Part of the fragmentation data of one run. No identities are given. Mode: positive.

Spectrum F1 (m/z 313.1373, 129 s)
164.1071|19 180.1023|4 208.0971|47 210.1128|28 235.1081|23 236.0921|100 250.1078|25 253.1187|42 260.0919|40 277.1182|8 278.1028|90 295.1544|6

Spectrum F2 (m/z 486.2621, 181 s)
145.0286|18 177.0549|100 248.1283|5 265.1552|42 291.1342|4 441.2027|15

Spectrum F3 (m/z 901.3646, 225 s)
79.8718|6 147.9807|6 165.9590|6 214.8529|6 493.3270|6 570.5355|6 611.2345|12 637.2194|15 760.4442|7 901.3670|100

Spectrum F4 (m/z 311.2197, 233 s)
81.0701|5 97.1007|4 99.0808|4 119.0859|5 163.1120|5 252.9725|4 275.2010|13 293.2113|14 311.2195|100

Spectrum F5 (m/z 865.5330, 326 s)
80.9481|99 437.2646|46 473.2414|100

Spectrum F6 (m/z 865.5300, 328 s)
80.9481|70 437.2645|37 473.2414|100

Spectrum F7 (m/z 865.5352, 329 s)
80.9481|100 437.2644|47 473.2412|100

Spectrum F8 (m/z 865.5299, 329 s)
80.9481|100 437.2646|47 473.2412|100

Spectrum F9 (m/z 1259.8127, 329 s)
80.9482|55 82.9452|59 437.2652|51 438.2654|14 473.2411|52 474.2450|39 475.2396|100

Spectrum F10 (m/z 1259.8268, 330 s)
80.9482|48 82.9452|40 437.2639|44 438.2667|13 439.2677|5 473.2415|51 474.2446|45 475.2389|100

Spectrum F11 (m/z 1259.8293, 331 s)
80.9482|56 82.9452|48 415.2856|4 437.2640|48 438.2684|12 473.2403|48 474.2448|39 475.2389|100

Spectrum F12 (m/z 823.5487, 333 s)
89.8738|5 113.9525|6 149.8348|6 163.8798|6 413.2364|11 431.2547|100 449.2591|21 734.9912|6

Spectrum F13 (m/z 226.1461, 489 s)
114.9564|8 115.9641|6 116.9719|4 117.9800|8 143.9594|9 161.9699|17 183.0924|7 184.0955|6 211.1232|85 226.1463|100

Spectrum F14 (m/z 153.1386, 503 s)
79.9968|14 84.0115|8 88.0044|5 89.0021|100 98.0074|18 100.0143|11 101.0114|20 102.0220|12 112.0062|10 112.0180|21 117.9596|41 130.0169|27 135.9702|21 140.9757|12 153.1387|15

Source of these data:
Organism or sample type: Mus musculus
Mass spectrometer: Q Exactive
Preparation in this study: Feces homogenized in 50% MeOH/water 1:10 w/v, dried, resuspended with sulfadimethoxine standard. Kinetex polar C18 UPLC, Q Exactive Orbitrap, positive ESI, data-dependent MS/MS.
Run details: material: feces; extract: 50% methanol in water; method: LC-MS/MS positive mode, Q Exactive, C18
Study: Sex differences in HCC mouse fecal
Repository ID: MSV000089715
